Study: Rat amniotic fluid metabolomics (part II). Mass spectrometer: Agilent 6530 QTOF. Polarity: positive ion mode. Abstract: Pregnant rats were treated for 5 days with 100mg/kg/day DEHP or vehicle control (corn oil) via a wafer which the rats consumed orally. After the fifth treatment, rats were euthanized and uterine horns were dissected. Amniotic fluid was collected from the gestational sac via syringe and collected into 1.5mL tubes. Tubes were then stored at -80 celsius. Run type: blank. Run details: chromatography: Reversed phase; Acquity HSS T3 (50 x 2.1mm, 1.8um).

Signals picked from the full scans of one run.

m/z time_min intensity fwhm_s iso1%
372.347 21.25 1.2e4 4 -
383.225 21.27 6.1e3 5 26
278.145 21.29 7.6e3 3 -
278.143 21.30 7.7e3 4 -
237.118 21.30 6.2e3 4 18
283.130 21.30 3.6e3 4 -
422.324 21.31 8.1e3 4 29
552.255 21.31 4.3e3 3 -
492.308 21.32 5.0e3 4 35
474.357 21.35 3.8e3 5 -
335.217 21.35 5.6e3 3 -
296.234 21.35 5.3e3 3 -
249.183 21.35 4.0e3 11 -
357.199 21.35 3.6e3 4 -
295.224 21.36 2.3e4 5 -
255.232 21.36 9.6e3 4 -
311.193 21.36 8.6e3 8 19
247.226 21.36 5.2e3 4 23
337.109 21.37 6.8e3 10 -
297.238 21.37 3.7e3 9 -
450.357 21.40 1.5e4 4 28
88.953 21.40 4.2e3 354 -
331.261 21.40 4.0e3 4 34
333.203 21.40 5.0e3 12 25
158.010 21.41 7.6e3 811 -
299.141 21.41 7.2e3 7 24
289.179 21.41 5.2e3 7 -
397.236 21.42 8.5e3 4 28
330.157 21.42 3.8e3 6 -
421.234 21.43 1.3e4 4 23
399.251 21.43 4.1e3 4 -
341.211 21.44 9.6e3 4 25
301.216 21.44 9.2e3 3 26
398.362 21.45 9.6e3 4 36
296.225 21.45 5.0e3 7 -
129.980 21.45 1.0e4 607 -
318.214 21.45 4.0e3 7 -
342.124 21.48 3.6e3 7 51
313.235 21.49 1.8e4 4 -
623.341 21.49 1.1e4 4 39
